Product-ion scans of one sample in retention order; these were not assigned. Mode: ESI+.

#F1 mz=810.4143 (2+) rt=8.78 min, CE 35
665.810 | 8; 666.481 | 8; 679.801 | 28; 680.613 | 33; 722.707 | 14; 736.539 | 100; 737.498 | 21; 787.773 | 9; 788.565 | 10; 793.410 | 7; 801.827 | 17; 1065.436 | 8; 1066.478 | 5; 1164.414 | 20; 1165.491 | 13; 1166.497 | 4; 1221.430 | 9; 1222.478 | 6

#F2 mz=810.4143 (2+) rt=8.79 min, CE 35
666.087 | 24; 680.045 | 86; 681.063 | 20; 722.409 | 10; 723.049 | 12; 736.420 | 100; 737.033 | 92; 738.008 | 10; 788.069 | 25; 793.664 | 9; 801.803 | 46; 802.525 | 11; 994.377 | 8; 1065.343 | 13; 1066.410 | 8; 1164.505 | 29; 1165.495 | 16; 1221.415 | 13

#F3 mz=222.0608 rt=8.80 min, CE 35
113.049 | 12; 150.985 | 5; 152.143 | 7; 163.102 | 5; 168.963 | 16; 175.081 | 6; 177.132 | 6; 178.921 | 41; 180.021 | 5; 181.028 | 7; 186.156 | 12; 186.850 | 100; 187.884 | 8; 192.843 | 6; 204.115 | 11; 204.900 | 21; 207.120 | 6

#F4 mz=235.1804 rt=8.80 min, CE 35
86.081 | 100; 87.070 | 58; 166.069 | 13

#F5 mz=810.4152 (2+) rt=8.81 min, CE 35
665.824 | 10; 666.485 | 14; 680.086 | 83; 681.088 | 19; 722.649 | 24; 736.313 | 100; 737.072 | 83; 737.928 | 8; 787.820 | 16; 788.512 | 14; 793.132 | 12; 801.936 | 20; 1065.396 | 13; 1066.412 | 9; 1164.353 | 33; 1165.476 | 18; 1166.567 | 8; 1221.449 | 15

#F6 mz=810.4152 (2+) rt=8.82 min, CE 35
665.871 | 8; 666.682 | 6; 679.810 | 26; 680.489 | 29; 722.662 | 12; 736.574 | 100; 737.554 | 23; 787.817 | 7; 788.534 | 11; 793.190 | 5; 801.793 | 25; 802.527 | 6; 994.416 | 5; 1065.442 | 8; 1066.475 | 4; 1164.438 | 16; 1165.494 | 13; 1221.594 | 8

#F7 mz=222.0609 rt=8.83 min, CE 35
113.007 | 14; 152.074 | 6; 168.987 | 15; 174.939 | 5; 177.105 | 4; 178.892 | 35; 179.938 | 4; 186.935 | 100; 187.935 | 5; 192.828 | 7; 204.119 | 11; 204.866 | 19; 207.154 | 5

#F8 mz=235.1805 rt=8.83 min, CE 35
86.091 | 100; 87.083 | 57; 166.141 | 12

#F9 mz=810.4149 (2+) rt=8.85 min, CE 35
666.118 | 14; 680.051 | 51; 681.042 | 11; 722.404 | 8; 723.031 | 9; 736.551 | 100; 737.512 | 22; 787.795 | 11; 788.503 | 12; 793.484 | 8; 801.717 | 16; 994.383 | 5; 1065.327 | 8; 1066.360 | 6; 1164.443 | 21; 1165.517 | 12; 1166.470 | 5; 1221.569 | 7

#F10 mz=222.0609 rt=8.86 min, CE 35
113.107 | 10; 152.007 | 4; 169.099 | 12; 175.187 | 4; 177.027 | 5; 178.900 | 32; 186.812 | 100; 187.922 | 6; 193.031 | 4; 204.040 | 6; 204.816 | 17; 207.073 | 5

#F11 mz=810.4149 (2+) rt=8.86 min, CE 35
666.039 | 19; 680.055 | 79; 681.110 | 18; 722.366 | 11; 723.106 | 14; 736.384 | 100; 737.032 | 87; 737.947 | 9; 788.114 | 30; 793.171 | 11; 801.793 | 43; 802.451 | 15; 1065.401 | 14; 1066.462 | 9; 1164.427 | 31; 1165.494 | 20; 1221.456 | 12; 1222.526 | 8

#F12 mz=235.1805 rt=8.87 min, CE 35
86.067 | 100; 87.063 | 55; 166.124 | 10; 217.978 | 4

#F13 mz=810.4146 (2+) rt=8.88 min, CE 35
665.826 | 6; 666.554 | 8; 680.023 | 47; 681.039 | 10; 722.561 | 12; 736.546 | 100; 737.496 | 20; 788.153 | 15; 789.048 | 5; 793.618 | 5; 801.741 | 14; 994.326 | 4; 1065.454 | 8; 1066.408 | 6; 1164.394 | 20; 1165.502 | 12; 1221.432 | 8; 1222.528 | 4

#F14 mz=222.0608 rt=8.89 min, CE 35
113.085 | 33; 142.984 | 7; 151.059 | 6; 152.170 | 14; 161.028 | 7; 163.079 | 9; 168.999 | 42; 174.989 | 15; 177.050 | 9; 178.906 | 100; 180.019 | 9; 181.030 | 10; 187.884 | 16; 192.885 | 24; 203.108 | 15; 204.234 | 44; 204.938 | 38; 207.070 | 16

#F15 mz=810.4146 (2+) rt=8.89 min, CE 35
666.135 | 18; 679.855 | 47; 680.503 | 53; 722.578 | 19; 736.271 | 100; 736.928 | 78; 737.570 | 32; 788.092 | 28; 793.190 | 8; 801.398 | 8; 802.014 | 41; 994.406 | 7; 1065.466 | 12; 1066.413 | 8; 1164.429 | 33; 1165.468 | 20; 1221.482 | 12; 1222.496 | 7

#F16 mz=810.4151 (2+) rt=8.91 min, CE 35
665.818 | 7; 666.535 | 9; 679.796 | 29; 680.524 | 29; 722.610 | 13; 736.525 | 100; 737.531 | 19; 788.082 | 17; 793.182 | 6; 801.682 | 15; 994.353 | 5; 1065.373 | 8; 1164.390 | 19; 1165.475 | 13; 1166.554 | 4; 1221.457 | 8; 1222.579 | 6

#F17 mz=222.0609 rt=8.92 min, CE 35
113.117 | 11; 152.098 | 6; 169.078 | 14; 175.028 | 5; 177.049 | 5; 178.915 | 34; 179.953 | 4; 180.923 | 5; 186.234 | 17; 186.890 | 100; 187.956 | 6; 192.904 | 8; 203.010 | 6; 204.236 | 16; 204.986 | 16; 207.058 | 6

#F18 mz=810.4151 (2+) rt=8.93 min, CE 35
665.864 | 13; 666.656 | 12; 679.787 | 41; 680.491 | 43; 681.545 | 6; 722.628 | 18; 736.321 | 83; 737.073 | 100; 787.859 | 14; 788.510 | 13; 801.761 | 35; 802.451 | 10; 1065.336 | 11; 1164.469 | 31; 1165.454 | 18; 1166.486 | 7; 1221.505 | 12; 1222.506 | 8

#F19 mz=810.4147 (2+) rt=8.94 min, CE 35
666.084 | 21; 680.071 | 82; 681.081 | 19; 722.657 | 23; 728.029 | 7; 736.350 | 100; 737.060 | 84; 737.986 | 7; 788.139 | 25; 793.499 | 13; 801.944 | 21; 1065.444 | 15; 1066.461 | 8; 1164.397 | 30; 1165.449 | 22; 1166.472 | 8; 1221.405 | 11; 1222.507 | 9

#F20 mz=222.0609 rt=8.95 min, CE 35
112.991 | 12; 152.098 | 6; 168.995 | 15; 174.881 | 6; 177.037 | 4; 178.989 | 38; 179.930 | 5; 186.133 | 13; 186.860 | 100; 187.895 | 4; 192.812 | 10; 203.089 | 7; 204.073 | 12; 204.883 | 16; 207.083 | 7

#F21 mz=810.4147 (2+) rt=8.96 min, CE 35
665.849 | 6; 666.588 | 9; 680.026 | 45; 681.066 | 10; 722.656 | 12; 736.570 | 100; 737.533 | 20; 787.874 | 8; 788.514 | 7; 793.216 | 5; 801.764 | 24; 802.573 | 7; 1065.415 | 9; 1066.487 | 4; 1164.399 | 16; 1165.463 | 10; 1221.464 | 7; 1222.485 | 5

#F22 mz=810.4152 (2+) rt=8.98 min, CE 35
666.170 | 21; 679.859 | 58; 680.554 | 41; 722.427 | 15; 723.142 | 11; 736.383 | 100; 737.022 | 85; 738.009 | 9; 788.217 | 31; 793.728 | 12; 801.880 | 21; 1065.337 | 14; 1066.442 | 7; 1164.410 | 31; 1165.445 | 19; 1166.458 | 7; 1221.431 | 11; 1222.542 | 10

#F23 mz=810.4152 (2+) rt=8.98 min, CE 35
666.095 | 12; 679.781 | 24; 680.510 | 26; 722.300 | 6; 723.101 | 8; 728.091 | 6; 736.616 | 100; 737.664 | 19; 787.862 | 9; 788.560 | 11; 793.179 | 6; 801.833 | 27; 802.626 | 5; 1065.433 | 8; 1066.491 | 5; 1164.411 | 18; 1165.460 | 11; 1221.512 | 8

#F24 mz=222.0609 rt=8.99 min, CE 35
112.978 | 10; 152.040 | 6; 168.988 | 13; 175.090 | 5; 177.104 | 4; 178.900 | 40; 179.982 | 5; 186.812 | 100; 192.916 | 6; 203.099 | 5; 204.124 | 12; 204.940 | 15; 207.090 | 6

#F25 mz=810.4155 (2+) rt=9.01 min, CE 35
666.008 | 12; 679.780 | 31; 680.540 | 31; 722.594 | 15; 727.734 | 4; 736.553 | 100; 737.510 | 24; 788.260 | 19; 793.111 | 5; 801.374 | 4; 802.003 | 12; 1065.422 | 8; 1066.371 | 6; 1164.389 | 20; 1165.490 | 14; 1221.620 | 7; 1222.527 | 5

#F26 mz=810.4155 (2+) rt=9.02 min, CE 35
665.854 | 8; 666.575 | 16; 680.062 | 81; 680.877 | 11; 722.329 | 10; 723.068 | 12; 736.348 | 100; 737.055 | 87; 738.015 | 10; 787.726 | 10; 788.479 | 19; 801.731 | 44; 802.472 | 15; 1065.366 | 13; 1164.448 | 33; 1165.438 | 20; 1221.406 | 11; 1222.570 | 9

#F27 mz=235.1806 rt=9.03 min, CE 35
86.028 | 100; 87.042 | 60; 166.123 | 13

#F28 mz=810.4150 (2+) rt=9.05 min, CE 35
665.779 | 12; 666.485 | 15; 679.818 | 58; 680.655 | 53; 722.578 | 18; 727.812 | 9; 736.311 | 100; 736.917 | 85; 737.562 | 31; 787.772 | 13; 788.561 | 19; 793.413 | 7; 801.705 | 27; 1065.469 | 13; 1164.439 | 38; 1165.462 | 22; 1221.510 | 13; 1222.617 | 10

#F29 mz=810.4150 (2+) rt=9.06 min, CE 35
666.511 | 14; 679.830 | 17; 680.484 | 45; 722.843 | 12; 736.372 | 30; 737.148 | 100; 787.936 | 5; 788.714 | 16; 793.377 | 5; 801.897 | 24; 802.518 | 39; 1065.355 | 6; 1066.500 | 8; 1164.452 | 11; 1165.451 | 24; 1166.480 | 7; 1221.557 | 5; 1222.474 | 10

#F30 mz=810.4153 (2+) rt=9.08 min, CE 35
666.001 | 13; 679.968 | 45; 680.943 | 11; 722.395 | 8; 723.048 | 7; 736.554 | 100; 737.555 | 20; 787.977 | 13; 788.829 | 4; 801.839 | 14; 994.381 | 4; 1065.406 | 9; 1066.455 | 5; 1164.454 | 18; 1165.525 | 11; 1221.418 | 8; 1222.511 | 4

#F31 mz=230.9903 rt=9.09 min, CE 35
133.150 | 9; 135.152 | 5; 149.143 | 5; 167.113 | 7; 171.098 | 7; 175.171 | 5; 185.128 | 28; 186.841 | 100; 195.174 | 6; 202.206 | 6; 203.063 | 6; 204.134 | 4; 212.978 | 65; 213.950 | 4; 222.016 | 5

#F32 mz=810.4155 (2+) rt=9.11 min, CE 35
666.095 | 12; 680.098 | 48; 681.035 | 9; 722.383 | 7; 723.076 | 8; 736.612 | 100; 737.572 | 14; 788.081 | 16; 793.525 | 6; 801.812 | 14; 994.416 | 4; 1065.407 | 8; 1066.470 | 5; 1164.426 | 19; 1165.452 | 11; 1221.412 | 7; 1222.500 | 5

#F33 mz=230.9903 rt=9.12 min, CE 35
155.058 | 4; 158.914 | 6; 183.985 | 37; 185.105 | 30; 186.984 | 100; 189.133 | 8; 213.082 | 59

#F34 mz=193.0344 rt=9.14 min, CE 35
146.963 | 7; 174.898 | 100

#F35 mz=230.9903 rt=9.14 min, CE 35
98.984 | 5; 125.122 | 6; 127.080 | 8; 143.124 | 5; 170.168 | 10; 183.949 | 26; 185.092 | 24; 186.226 | 8; 186.978 | 49; 189.222 | 9; 192.897 | 9; 194.036 | 10; 195.005 | 7; 202.898 | 5; 212.134 | 51; 213.072 | 100; 214.195 | 13; 224.936 | 7

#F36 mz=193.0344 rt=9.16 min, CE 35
146.962 | 6; 174.895 | 100

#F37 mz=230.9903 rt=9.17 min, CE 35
87.028 | 4; 115.107 | 5; 174.226 | 10; 183.136 | 4; 184.088 | 11; 185.095 | 8; 186.226 | 9; 187.001 | 59; 194.202 | 13; 202.096 | 5; 211.088 | 13; 212.079 | 30; 213.071 | 100

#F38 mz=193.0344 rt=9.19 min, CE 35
147.031 | 7; 174.914 | 100

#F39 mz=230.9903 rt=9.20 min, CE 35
125.106 | 5; 133.089 | 6; 169.120 | 8; 174.074 | 40; 182.172 | 7; 184.171 | 15; 185.093 | 6; 186.111 | 10; 187.091 | 58; 189.081 | 12; 190.146 | 5; 194.035 | 9; 195.105 | 4; 199.077 | 5; 204.043 | 5; 211.243 | 15; 213.100 | 100; 214.103 | 24

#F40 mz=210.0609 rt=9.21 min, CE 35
174.924 | 11; 192.877 | 100

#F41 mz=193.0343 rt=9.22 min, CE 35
147.068 | 6; 174.899 | 100

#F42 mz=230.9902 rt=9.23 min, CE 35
143.165 | 6; 149.178 | 10; 153.053 | 7; 157.156 | 7; 168.899 | 7; 169.993 | 7; 182.193 | 9; 184.143 | 21; 185.132 | 6; 186.136 | 11; 186.964 | 48; 188.153 | 7; 189.193 | 8; 198.971 | 6; 202.194 | 8; 202.990 | 11; 212.225 | 31; 213.085 | 100

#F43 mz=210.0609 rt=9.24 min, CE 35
175.033 | 11; 192.886 | 100

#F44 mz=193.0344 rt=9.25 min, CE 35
146.971 | 6; 174.915 | 100

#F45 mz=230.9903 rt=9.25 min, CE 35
133.089 | 4; 141.160 | 4; 142.163 | 8; 145.110 | 5; 171.223 | 7; 184.158 | 13; 185.172 | 18; 186.876 | 50; 189.080 | 4; 194.178 | 7; 203.192 | 6; 211.196 | 15; 212.127 | 38; 213.070 | 100; 214.163 | 10

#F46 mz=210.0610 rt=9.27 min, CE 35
174.960 | 11; 192.919 | 100

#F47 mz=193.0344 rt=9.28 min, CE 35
146.971 | 7; 174.890 | 100

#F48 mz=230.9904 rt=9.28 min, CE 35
142.033 | 9; 143.023 | 5; 158.835 | 6; 161.164 | 4; 171.048 | 9; 174.171 | 19; 184.175 | 9; 184.993 | 4; 187.020 | 53; 194.063 | 9; 200.818 | 4; 202.173 | 10; 203.215 | 6; 211.098 | 4; 212.073 | 30; 213.135 | 100; 214.245 | 12

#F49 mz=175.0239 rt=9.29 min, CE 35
88.007 | 16; 122.013 | 13; 128.993 | 42; 130.062 | 14; 146.990 | 100; 156.930 | 77

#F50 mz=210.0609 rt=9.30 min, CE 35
174.956 | 10; 192.886 | 100

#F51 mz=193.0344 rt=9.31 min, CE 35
147.002 | 6; 174.994 | 100

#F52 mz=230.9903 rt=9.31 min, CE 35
86.087 | 4; 125.000 | 4; 142.159 | 7; 166.210 | 9; 169.170 | 4; 170.087 | 5; 171.212 | 6; 184.134 | 8; 186.888 | 93; 188.056 | 5; 188.836 | 9; 194.142 | 8; 195.160 | 6; 203.170 | 12; 212.031 | 45; 213.066 | 100; 214.053 | 17

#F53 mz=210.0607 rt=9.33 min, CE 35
174.919 | 11; 192.895 | 100

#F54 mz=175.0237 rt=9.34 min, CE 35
129.007 | 56; 146.969 | 100; 156.977 | 77

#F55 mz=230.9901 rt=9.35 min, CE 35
81.103 | 7; 86.035 | 8; 132.012 | 4; 141.035 | 5; 143.003 | 8; 175.064 | 6; 185.144 | 13; 186.932 | 100; 189.136 | 15; 195.101 | 4; 212.254 | 18; 213.052 | 54

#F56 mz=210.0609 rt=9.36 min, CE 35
175.051 | 9; 192.935 | 100

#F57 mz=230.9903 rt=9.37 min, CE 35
86.115 | 4; 124.962 | 6; 159.129 | 4; 171.128 | 4; 174.150 | 35; 175.133 | 9; 182.007 | 6; 185.160 | 17; 186.939 | 83; 187.882 | 4; 188.985 | 18; 194.230 | 9; 212.121 | 50; 213.159 | 100; 214.215 | 11

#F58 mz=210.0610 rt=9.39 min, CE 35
174.972 | 11; 192.888 | 100

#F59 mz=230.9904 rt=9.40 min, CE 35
125.118 | 6; 149.061 | 5; 163.116 | 4; 170.963 | 7; 173.186 | 8; 175.213 | 4; 187.007 | 100; 189.241 | 6; 203.181 | 11; 213.069 | 58; 222.008 | 9

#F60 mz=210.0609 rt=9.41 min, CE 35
174.950 | 11; 192.894 | 100

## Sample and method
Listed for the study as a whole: Jatropha curcas, blank sample
Instrument: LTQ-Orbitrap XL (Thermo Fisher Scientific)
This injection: organism: Jatropha curcas; isolate: KDRI2022_SE15_JC0004; dev stage: stage 4; tissue: fruit
Dataset: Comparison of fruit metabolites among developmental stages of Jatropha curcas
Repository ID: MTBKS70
